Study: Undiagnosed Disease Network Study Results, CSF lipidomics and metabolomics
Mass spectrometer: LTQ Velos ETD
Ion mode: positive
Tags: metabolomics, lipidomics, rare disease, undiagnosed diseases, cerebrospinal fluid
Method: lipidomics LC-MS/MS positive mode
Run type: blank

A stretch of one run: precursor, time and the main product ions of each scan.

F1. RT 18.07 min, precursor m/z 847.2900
10–30 %: 429.0601,431.0698,548.2468,615.4724,683.7607,701.2592,759.0250,775.2748,803.2747,803.9647 | > 30 %: 697.2267,731.0853,757.2712,761.9872,786.7269,787.5305,829.2470,830.8142

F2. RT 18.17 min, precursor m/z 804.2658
≤ 10 %: 281.0499,355.1686,519.0889,711.6038,715.9424,724.8456,744.0555,745.7712,769.3773,786.5347 | 10–30 %: 371.0784,429.1619,445.2009,719.2832,739.8696,787.6930 | > 30 %: 503.1574,741.2184

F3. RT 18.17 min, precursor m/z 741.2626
> 30 %: 212.8622,215.2542,277.7330,309.2799,523.8156,552.6326,720.1639

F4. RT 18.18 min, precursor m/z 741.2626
10–30 %: 370.9860,439.3344,467.3229,468.5076,495.4475,509.4436,599.4221,600.5441,611.4322,683.4227,697.2261 | > 30 %: 656.0510,657.0793,681.3405,705.3422,723.2299,724.3590,725.2798

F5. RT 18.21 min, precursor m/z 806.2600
10–30 %: 414.8228,503.0831,504.1799,612.0148,656.3928,685.0199,718.4200,721.7937,737.9713,746.6498,747.7562,771.2482 | > 30 %: 505.0959,721.0738,743.0655,746.0239,788.3058,789.2852

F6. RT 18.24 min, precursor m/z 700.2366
≤ 10 %: 149.0447,225.0427,238.0119,301.8614,371.1045,407.0728,429.0928,458.7538,582.9315 | 10–30 %: 223.0644,237.0801,266.9996,285.0107,299.0613,359.0303 | > 30 %: 281.0521,341.0190,355.0707

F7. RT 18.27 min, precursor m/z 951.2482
10–30 %: 535.8162,681.3607,741.3569,823.5203,850.3707,868.8842,887.9816,900.2298,913.3397,914.7894,932.1582,934.7755 | > 30 %: 866.4221,891.5761,893.1650,906.9877,933.0218,933.8572

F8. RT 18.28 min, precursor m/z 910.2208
10–30 %: 147.0661,223.0645,225.0436,266.9995,285.0107,418.9973,489.0570 | > 30 %: 149.0453,221.0851,281.0519,299.0624,341.0189,355.0709,359.0303,400.9857,415.0381,460.9529,475.0050

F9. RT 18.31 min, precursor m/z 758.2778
≤ 10 %: 147.0659,207.0331,221.0851,239.0945,371.1018,400.9868,415.0376 | 10–30 %: 149.0452,223.0643,225.0435,266.9999,281.0521,285.0105,299.0627,429.0897 | > 30 %: 341.0188,355.0709,359.0297

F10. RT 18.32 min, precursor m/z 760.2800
10–30 %: 223.0647,225.0434,283.0497,287.0060,299.0618,360.0302 | > 30 %: 149.0455,281.0516,285.0109,341.0182,342.0193,343.0168,355.0712,356.0711,357.0686,359.0296,361.0270,431.0862

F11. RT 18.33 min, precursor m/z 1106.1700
≤ 10 %: 983.0815,1021.3442,1041.0337,1054.3226,1069.6509,1080.0891,1089.4464 | 10–30 %: 967.0709,999.0811 | > 30 %: 1055.1816,1071.1262

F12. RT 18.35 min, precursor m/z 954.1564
≤ 10 %: 167.0557,608.9906 | 10–30 %: 147.0660,221.0848,281.0518,299.0623,326.9665,341.0189,344.9784,400.9857,668.9573,742.9772 | > 30 %: 149.0453,460.9527,534.9720,594.9389,654.9053,728.9244

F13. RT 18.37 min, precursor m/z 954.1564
≤ 10 %: 817.0242,831.0651,846.9797,919.1070 | 10–30 %: 921.0329,937.0637 | > 30 %: 905.0522

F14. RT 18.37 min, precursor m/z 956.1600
10–30 %: 147.0661,221.0851,402.9859,460.9497,462.9500,534.9733,536.9713,594.9401,595.9388,655.9066,670.9562,728.9268,729.9250,744.9758 | > 30 %: 149.0454,596.9370,656.9028,730.9232

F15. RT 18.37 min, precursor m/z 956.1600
≤ 10 %: 819.0651,833.0837,849.1453,907.7320,921.0988,922.4686 | 10–30 %: 923.1154,938.9576 | > 30 %: 907.0358

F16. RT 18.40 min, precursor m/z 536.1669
≤ 10 %: 167.0562,223.0647,225.0441,239.0962,355.0716,359.0304,503.1101 | 10–30 %: 147.0664,221.0854,326.9673,341.0194,344.9780 | > 30 %: 149.0456,281.0525,299.0630,415.0388

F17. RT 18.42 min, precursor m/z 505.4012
10–30 %: 150.0440,167.0558,221.0854,282.0522,300.0598,328.9656,343.0162,344.9768,361.0294 | > 30 %: 147.0662,149.0454,151.0424,281.0522,283.0495,299.0620,301.0609,346.9756,417.0361

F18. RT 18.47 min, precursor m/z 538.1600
10–30 %: 147.0662,151.0420,221.0850,223.0665,300.0634,328.9646,343.0168,346.9754,361.0278,415.0378,416.0379 | > 30 %: 149.0454,281.0522,282.0528,283.0494,299.0624,301.0601,417.0360

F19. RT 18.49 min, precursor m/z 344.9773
10–30 %: 175.0023,195.0659,244.1775,249.2778,256.3143,257.2209,283.1714,284.6919,303.9331,307.0717,313.1691,318.9286 | > 30 %: 259.9865,263.0592,271.2201,310.1565,327.0894,328.3195

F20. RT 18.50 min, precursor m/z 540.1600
10–30 %: 147.0662,149.0625,281.0521,282.0525,299.0615,300.0629,302.0602,303.0576,343.0160,418.0366 | > 30 %: 149.0453,151.0420,283.0493,284.0493,285.0466,301.0602,417.0354,419.0341

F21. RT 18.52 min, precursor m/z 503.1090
≤ 10 %: 239.0960,399.0071 | 10–30 %: 167.0560,221.0851,341.0189,359.0300 | > 30 %: 147.0662,149.0454,281.0522,299.0627,326.9669,344.9775,415.0383

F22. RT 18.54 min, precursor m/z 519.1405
≤ 10 %: 167.0561,207.0327,223.0648,225.0432,239.0940,359.0308 | 10–30 %: 147.0659,221.0849,326.9659,341.0177,344.9770,415.0377 | > 30 %: 149.0454,281.0521,299.0624

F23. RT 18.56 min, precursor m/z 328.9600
≤ 10 %: 248.9789,312.9443,313.9377 | > 30 %: 328.9643

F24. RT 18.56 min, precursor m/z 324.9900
≤ 10 %: 309.9634 | > 30 %: 324.9879

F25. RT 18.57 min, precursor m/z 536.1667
≤ 10 %: 167.0560,225.0440,239.0959,355.0708,359.0302,503.1093 | 10–30 %: 147.0663,221.0852,223.0645,326.9670,341.0190,344.9776 | > 30 %: 149.0455,281.0523,299.0628,415.0385

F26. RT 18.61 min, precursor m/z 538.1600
10–30 %: 147.0661,151.0420,221.0849,223.0683,300.0630,328.9641,343.0169,346.9755,361.0269,415.0371,416.0384 | > 30 %: 149.0454,281.0521,282.0525,283.0494,299.0626,301.0602,417.0357

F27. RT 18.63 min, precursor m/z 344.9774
10–30 %: 181.1245,205.2502,214.9713,252.9917,257.0836,264.9678,303.1709,327.9765 | > 30 %: 137.1786,144.9399,263.2176,271.2134,284.9781,285.8280,297.0386,326.2789,327.3573,329.2623

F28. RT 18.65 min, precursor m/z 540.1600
10–30 %: 147.0663,281.0524,282.0528,299.0621,300.0627,302.0602,303.0577,328.9643,343.0164,417.0361,418.0365 | > 30 %: 149.0455,151.0423,283.0495,284.0495,285.0469,301.0602,419.0342

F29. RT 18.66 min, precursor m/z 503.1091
≤ 10 %: 225.0431,239.0958,324.9881,399.0077 | 10–30 %: 167.0562,221.0851,341.0192,359.0300 | > 30 %: 147.0662,149.0454,281.0522,299.0627,326.9670,344.9776,415.0382

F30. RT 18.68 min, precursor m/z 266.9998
10–30 %: 98.8653,103.9616,245.8165,250.9937 | > 30 %: 123.0819,169.0868,207.1865,209.0805,248.9836,250.9698
